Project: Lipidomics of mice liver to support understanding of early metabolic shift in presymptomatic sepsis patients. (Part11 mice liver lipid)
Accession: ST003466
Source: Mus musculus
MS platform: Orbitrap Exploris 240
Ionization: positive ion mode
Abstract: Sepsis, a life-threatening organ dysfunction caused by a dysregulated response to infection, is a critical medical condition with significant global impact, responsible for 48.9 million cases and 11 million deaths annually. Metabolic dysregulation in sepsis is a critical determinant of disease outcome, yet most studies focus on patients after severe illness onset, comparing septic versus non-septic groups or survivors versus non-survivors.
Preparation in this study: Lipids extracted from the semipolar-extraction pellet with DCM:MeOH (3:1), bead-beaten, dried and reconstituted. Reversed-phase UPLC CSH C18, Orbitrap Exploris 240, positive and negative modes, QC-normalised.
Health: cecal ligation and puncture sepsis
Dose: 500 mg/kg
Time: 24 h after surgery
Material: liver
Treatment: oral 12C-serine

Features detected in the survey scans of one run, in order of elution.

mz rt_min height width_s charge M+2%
851.575 10.95 1.2e5 8 - -
896.570 10.96 1.4e5 14 - -
776.559 10.97 8.7e5 11 - -
771.572 10.99 6.0e5 13 1 -
839.634 10.99 2.8e5 23 1 -
753.563 11.00 5.1e5 11 1 -
777.563 11.00 4.0e5 11 - -
748.612 11.06 2.5e5 18 - -
800.617 11.18 1.2e6 19 1 14
807.573 11.18 1.9e5 13 - -
806.569 11.22 3.5e5 12 - -
608.525 11.25 1.2e5 11 1 -
540.453 11.26 3.6e5 14 1 -
778.574 11.26 1.8e5 32 1 20
232.928 11.33 1.4e5 153 - -
834.219 11.37 1.8e5 12 - -
835.220 11.40 1.4e5 11 1 47
282.905 11.41 3.3e5 153 - -
596.526 11.42 1.4e5 9 1 -
226.891 11.46 1.1e5 126 - -
772.621 11.47 2.0e5 20 - -
796.622 11.53 4.2e5 14 1 -
680.475 11.54 7.1e5 13 - -
700.588 11.56 3.1e5 11 1 -
679.470 11.57 1.3e6 10 - -
686.572 11.57 8.5e5 10 1 -
714.603 11.57 1.3e5 11 1 -
782.569 11.58 8.7e5 14 1 -
418.880 11.59 1.3e5 127 - -
784.578 11.61 1.5e5 22 - -
688.586 11.65 2.3e5 13 1 15
660.556 11.66 7.6e5 13 1 12
665.510 11.67 4.4e5 14 1 11
663.454 11.68 8.3e5 14 1 11
681.484 11.68 3.7e5 16 1 14
702.543 11.68 1.4e5 15 1 -
794.569 11.69 5.8e5 12 1 27
766.611 11.70 1.2e5 16 - -
792.551 11.76 2.4e5 12 1 -
627.496 11.79 1.2e5 13 - -
689.512 11.81 1.0e6 13 1 13
705.486 11.81 7.5e5 13 1 19
712.588 11.82 5.6e5 14 1 -
726.603 11.82 2.5e5 13 1 -
622.541 11.82 2.1e5 13 1 -
752.559 11.88 1.0e6 13 1 -
838.632 11.89 9.6e5 14 1 18
862.632 11.97 5.1e5 15 - -
863.635 12.00 3.0e5 14 - -
807.635 12.02 1.8e5 13 1 -
760.641 12.03 9.4e5 15 1 5
772.621 12.04 2.0e5 17 1 -
778.577 12.05 2.1e5 15 1 -
782.570 12.06 1.0e6 13 1 22
301.216 12.06 1.3e5 11 1 -
642.582 12.09 2.0e5 11 1 -
523.451 12.24 1.7e5 12 - -
740.265 12.26 1.5e5 11 1 52
864.645 12.30 1.4e5 35 1 -
584.525 12.41 4.3e5 12 1 13
220.935 12.44 1.6e5 131 - -
589.480 12.45 6.4e5 12 1 10
605.455 12.45 3.9e5 11 1 24
612.556 12.45 1.4e5 10 - -
662.572 12.48 4.6e5 11 1 13
541.459 12.49 1.4e5 19 1 -
639.496 12.50 1.0e6 11 1 -
655.470 12.50 7.0e5 11 1 -
595.470 12.50 2.3e5 11 1 -
833.650 12.50 1.5e5 13 - -
788.712 12.51 1.5e5 13 - -
634.541 12.52 1.2e6 12 1 10
892.298 12.52 4.4e5 10 1 69
810.599 12.53 7.1e5 18 1 -
676.588 12.53 2.0e5 11 - -
758.570 12.55 3.8e5 17 - -
785.653 12.56 7.9e5 14 1 14
895.296 12.56 1.4e5 12 - -
872.569 12.58 1.9e5 15 - -
826.632 12.59 1.3e5 13 - -
540.451 12.61 1.9e5 24 - -
707.500 12.62 1.3e5 13 - -
686.572 12.65 3.1e5 12 1 -
691.529 12.65 1.9e5 13 1 -
350.892 12.67 2.6e5 128 - -
660.556 12.73 9.2e5 16 - -
665.511 12.73 6.5e5 16 - -
681.485 12.73 5.6e5 19 1 -
688.587 12.73 3.3e5 17 - -
612.547 12.76 1.5e5 10 - -
796.585 12.77 6.4e5 13 1 -
661.559 12.77 4.4e5 16 - -
666.515 12.77 3.2e5 15 - -
718.295 12.78 3.2e5 13 1 17
652.588 12.78 1.9e5 12 - -
770.569 12.78 1.6e5 13 - -
638.572 12.79 4.6e5 10 1 -
702.602 12.79 1.2e5 16 1 -
631.470 12.80 9.3e5 12 1 14
689.590 12.82 1.9e5 13 1 -
566.551 12.87 6.7e5 12 1 -
820.585 12.87 1.5e5 14 1 -
588.533 12.88 3.5e5 13 1 -
548.540 12.89 3.5e5 13 1 -
639.640 12.89 2.4e5 12 1 -
838.632 12.93 9.7e5 19 - -
798.264 13.02 1.2e5 4 - -
707.501 13.03 1.6e5 10 - -
538.519 13.05 1.3e5 7 1 -
686.572 13.07 4.0e5 8 1 -
691.528 13.07 3.5e5 7 1 -
499.314 13.07 1.4e5 3 - -
286.225 13.07 1.4e5 3 - -
774.903 13.08 2.4e5 4 - -
714.602 13.08 1.7e5 5 - -
658.511 13.08 1.6e5 7 - -
636.480 13.08 1.2e5 3 - -
683.482 13.09 5.0e5 5 1 -
624.556 13.09 3.4e5 5 - -
682.579 13.09 2.9e5 4 - -
304.300 13.09 2.8e5 12 - -
592.567 13.09 2.1e5 6 - -
720.873 13.09 2.1e5 4 - -
788.479 13.09 1.7e5 5 - -
734.526 13.09 1.5e5 5 - -
642.479 13.09 1.2e5 4 - -
667.606 13.10 9.5e5 5 1 -
745.454 13.10 5.5e5 5 1 -
748.545 13.10 2.6e5 5 - -
721.533 13.10 2.0e5 5 - -
725.534 13.10 1.9e5 3 - -
598.453 13.10 1.5e5 5 - -
332.331 13.10 1.4e5 5 - -
677.466 13.11 1.0e6 6 1 -
593.514 13.11 9.7e5 6 1 -
718.543 13.11 3.1e5 5 - -
673.455 13.11 2.6e5 5 - -
746.046 13.11 2.4e5 3 - -
514.395 13.11 2.3e5 7 - -
763.314 13.11 2.2e5 4 - -
338.278 13.11 2.0e5 5 - -
659.506 13.11 2.0e5 4 - -
768.940 13.11 2.0e5 5 - -
898.165 13.11 1.9e5 6 - -
1007.726 13.11 1.9e5 6 - -
784.406 13.11 1.8e5 5 - -
700.474 13.11 1.7e5 5 - -
712.587 13.12 6.4e5 5 1 -
717.543 13.12 4.1e5 7 - -
813.439 13.12 3.6e5 8 - -
1053.278 13.12 3.2e5 7 - -
757.932 13.12 2.9e5 5 - -
794.079 13.12 2.7e5 5 - -
736.040 13.12 2.5e5 7 - -
857.840 13.12 2.5e5 3 - -
740.618 13.12 2.4e5 3 - -
808.426 13.12 1.9e5 5 - -
711.859 13.12 1.8e5 5 - -
617.469 13.12 1.5e5 5 - -
730.870 13.13 2.6e5 5 - -
681.845 13.13 2.6e5 5 3 -
858.041 13.13 2.5e5 5 - -
822.602 13.13 2.5e5 5 - -
382.316 13.13 1.8e5 7 - -
709.515 13.14 7.2e5 9 1 -
799.588 13.14 3.7e5 5 - -
528.411 13.14 2.8e5 7 - -
751.554 13.14 2.7e5 3 - -
350.254 13.14 2.4e5 8 - -
694.519 13.14 2.2e5 7 - -
338.342 13.14 2.2e5 6 - -
440.358 13.14 2.1e5 10 - -
331.248 13.14 2.1e5 6 - -
926.685 13.14 1.7e5 3 - -
787.668 13.15 5.9e5 6 - -
1067.791 13.15 3.6e5 18 - -
512.416 13.15 3.1e5 14 - -
733.871 13.15 3.1e5 4 - -
763.063 13.15 2.9e5 8 - -
761.652 13.15 2.7e5 4 - -
426.343 13.15 2.5e5 8 - -
755.554 13.15 2.5e5 5 - -
703.516 13.15 2.3e5 5 - -
1234.018 13.16 7.7e5 3 1 -
796.334 13.16 6.3e5 3 - -
727.541 13.16 5.5e5 14 - -
570.457 13.16 5.3e5 13 - -
719.032 13.16 3.1e5 5 - -
1100.336 13.18 9.9e5 3 - -
765.061 13.18 9.8e5 4 - -
1115.338 13.18 6.4e5 3 - -
701.526 13.18 5.5e5 7 - -
1114.343 13.18 5.1e5 3 - -
786.601 13.18 5.0e5 18 - -
526.432 13.18 5.0e5 18 - -
783.699 13.18 4.6e5 9 - -
756.634 13.18 4.5e5 4 1 -
782.650 13.18 4.1e5 4 - -
951.706 13.18 3.9e5 6 - -
699.515 13.18 3.5e5 5 - -
